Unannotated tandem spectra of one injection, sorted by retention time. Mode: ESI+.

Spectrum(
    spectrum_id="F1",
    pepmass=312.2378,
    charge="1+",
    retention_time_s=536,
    msms={57.0706: 10, 74.0971: 100, 95.0859: 4, 113.9644: 4, 144.9818: 4, 221.1953: 8, 302.0806: 4, 308.9868: 4}
)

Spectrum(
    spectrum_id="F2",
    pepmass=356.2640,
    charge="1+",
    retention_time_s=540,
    msms={57.0707: 8, 73.0475: 9, 74.0970: 100, 89.0593: 3, 91.0580: 20, 92.0572: 4, 144.8178: 3, 223.9211: 4, 224.8436: 3, 286.0102: 11}
)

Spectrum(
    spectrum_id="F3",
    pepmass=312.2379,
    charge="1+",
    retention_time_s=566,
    msms={57.0707: 12, 69.0703: 4, 70.9772: 4, 74.0971: 100, 81.0704: 3, 83.0863: 3, 95.0863: 5, 126.9724: 5, 303.3405: 4}
)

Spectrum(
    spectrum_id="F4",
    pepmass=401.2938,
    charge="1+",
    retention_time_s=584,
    msms={57.0705: 5, 61.9611: 3, 74.0971: 100, 75.1003: 9, 183.1629: 5, 303.3310: 3}
)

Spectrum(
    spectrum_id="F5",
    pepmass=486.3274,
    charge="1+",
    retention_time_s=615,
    msms={57.0705: 10, 69.9739: 3, 74.0971: 100, 199.7091: 3, 217.3420: 15, 420.6238: 4}
)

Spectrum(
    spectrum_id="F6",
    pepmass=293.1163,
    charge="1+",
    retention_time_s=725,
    msms={57.0706: 11, 74.0970: 100, 101.8921: 2}
)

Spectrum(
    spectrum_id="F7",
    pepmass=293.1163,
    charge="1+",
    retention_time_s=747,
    msms={57.0707: 9, 74.0971: 100, 91.0551: 3, 174.8903: 3}
)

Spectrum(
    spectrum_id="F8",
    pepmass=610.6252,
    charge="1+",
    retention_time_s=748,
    msms={57.0707: 8, 74.0970: 79, 254.2478: 7, 281.2945: 24, 282.2791: 100, 282.3123: 7, 299.3055: 28, 303.3247: 15, 310.3102: 5, 537.5358: 9}
)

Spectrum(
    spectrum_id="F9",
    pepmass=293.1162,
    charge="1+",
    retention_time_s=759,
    msms={57.0706: 5, 74.0970: 100, 91.0546: 11}
)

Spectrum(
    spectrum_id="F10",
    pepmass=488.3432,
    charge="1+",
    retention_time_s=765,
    msms={57.0706: 10, 74.0971: 100, 75.1001: 2, 89.0604: 3, 133.0859: 2, 209.0476: 3, 210.0505: 3, 216.7508: 11, 303.3188: 3, 413.3075: 2}
)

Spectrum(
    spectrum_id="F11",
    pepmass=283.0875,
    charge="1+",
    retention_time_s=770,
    msms={57.0705: 12, 74.0971: 100, 89.0603: 21, 223.9983: 7}
)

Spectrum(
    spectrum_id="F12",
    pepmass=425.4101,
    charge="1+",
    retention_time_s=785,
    msms={57.0705: 11, 74.0971: 100, 81.0709: 5, 303.3320: 11}
)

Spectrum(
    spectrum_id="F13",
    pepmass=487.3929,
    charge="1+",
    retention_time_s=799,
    msms={57.0706: 7, 74.0971: 100, 75.1001: 3, 209.0481: 34, 217.1147: 9, 217.1411: 14, 228.8289: 3, 246.0676: 3, 251.0946: 7}
)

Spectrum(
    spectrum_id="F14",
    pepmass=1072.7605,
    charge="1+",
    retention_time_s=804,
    msms={74.0970: 100, 173.1324: 28, 175.1480: 17, 187.1117: 9, 187.1476: 6, 224.0013: 4, 257.2264: 32, 415.2481: 4, 433.2596: 10, 715.4484: 4}
)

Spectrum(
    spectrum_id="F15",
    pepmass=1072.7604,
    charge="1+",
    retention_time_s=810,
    msms={74.0970: 100, 133.1017: 4, 173.1323: 31, 175.1479: 14, 187.1120: 12, 223.9943: 4, 251.2284: 5, 257.2258: 29, 355.0694: 5, 433.2575: 7}
)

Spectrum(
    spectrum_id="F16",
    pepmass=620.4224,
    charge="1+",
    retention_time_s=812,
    msms={53.9448: 3, 57.0707: 12, 74.0970: 100, 89.0602: 5, 198.1430: 3, 217.9171: 18, 232.1487: 4, 265.9889: 4, 303.3188: 4, 458.9662: 4}
)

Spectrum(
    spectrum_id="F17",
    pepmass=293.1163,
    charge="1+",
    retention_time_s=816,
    msms={57.0705: 11, 74.0971: 100, 91.0544: 10, 111.1458: 4}
)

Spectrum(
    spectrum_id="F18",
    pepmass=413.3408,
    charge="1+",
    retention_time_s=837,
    msms={80.9485: 46, 82.9454: 47, 90.9772: 100, 158.9641: 18, 208.8907: 4, 216.9223: 9, 217.1316: 19, 218.9194: 8, 303.3430: 3, 345.1271: 5}
)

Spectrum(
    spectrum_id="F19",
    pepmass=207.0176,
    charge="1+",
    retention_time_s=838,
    msms={102.9566: 2, 115.9643: 100, 116.9722: 9, 129.9799: 2, 133.9748: 44, 142.9752: 3, 156.9907: 9, 165.9911: 3, 184.0017: 14, 207.0174: 2}
)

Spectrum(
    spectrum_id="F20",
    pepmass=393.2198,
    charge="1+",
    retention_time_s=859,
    msms={72.9377: 7, 81.0704: 7, 89.9639: 6, 307.1350: 24, 309.1513: 32, 311.1671: 12, 325.1451: 12, 327.1615: 30, 329.1776: 100, 347.1882: 59}
)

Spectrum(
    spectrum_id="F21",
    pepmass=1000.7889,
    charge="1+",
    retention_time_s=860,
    msms={251.0464: 2, 303.3472: 2, 307.1064: 2, 327.0782: 18, 383.1410: 42, 439.2033: 60, 495.2661: 100, 551.3285: 59, 607.3914: 35, 663.4550: 8}
)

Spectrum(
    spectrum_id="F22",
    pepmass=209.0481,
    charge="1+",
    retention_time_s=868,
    msms={55.9141: 13, 57.0707: 29, 60.0418: 11, 111.0666: 28, 117.9590: 21, 120.8473: 16, 135.9696: 17, 203.9381: 75, 207.0327: 24, 209.0484: 100}
)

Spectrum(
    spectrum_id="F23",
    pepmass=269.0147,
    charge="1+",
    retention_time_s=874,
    msms={199.8219: 55, 221.2315: 100, 266.9976: 76}
)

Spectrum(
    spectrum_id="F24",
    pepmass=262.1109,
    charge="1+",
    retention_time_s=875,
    msms={73.0474: 36, 91.0579: 51, 221.0845: 11, 239.0952: 100}
)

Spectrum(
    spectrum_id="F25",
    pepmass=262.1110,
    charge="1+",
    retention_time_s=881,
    msms={73.0475: 35, 91.0579: 57, 152.1130: 2, 165.1879: 2, 221.0844: 12, 223.0628: 2, 239.0951: 100, 239.1172: 1}
)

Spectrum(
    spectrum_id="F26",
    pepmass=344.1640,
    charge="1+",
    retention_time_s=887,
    msms={73.0475: 30, 91.0578: 40, 216.8314: 28, 221.0627: 4, 221.0836: 16, 239.0952: 100, 256.1409: 3, 297.0908: 3, 301.0443: 4, 303.3271: 6}
)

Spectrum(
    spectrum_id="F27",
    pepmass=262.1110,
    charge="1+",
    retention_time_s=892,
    msms={73.0474: 35, 91.0579: 59, 221.0841: 9, 224.2201: 3, 239.0952: 100, 239.1168: 1}
)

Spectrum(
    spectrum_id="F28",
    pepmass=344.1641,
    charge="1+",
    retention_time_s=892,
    msms={64.0144: 4, 73.0473: 24, 91.0579: 40, 165.1534: 4, 221.0845: 8, 223.9878: 5, 239.0951: 100, 255.7748: 4, 286.0092: 6, 291.8929: 4}
)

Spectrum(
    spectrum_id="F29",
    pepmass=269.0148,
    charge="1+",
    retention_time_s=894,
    msms={55.0733: 55, 73.0474: 69, 91.0579: 60, 105.1234: 49, 191.0809: 58, 223.9864: 72, 266.9986: 100}
)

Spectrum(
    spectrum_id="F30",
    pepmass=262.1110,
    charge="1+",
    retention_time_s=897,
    msms={52.8927: 2, 58.0637: 2, 73.0474: 35, 91.0579: 57, 157.9673: 2, 221.0851: 9, 224.2203: 2, 239.0950: 100}
)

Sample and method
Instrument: Q Exactive HF
Run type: blank
Dataset: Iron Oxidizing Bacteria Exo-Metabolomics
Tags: Non-targeted Metabolomics, Iron Oxidizing Bacteria, Exo-Metabolome
Repository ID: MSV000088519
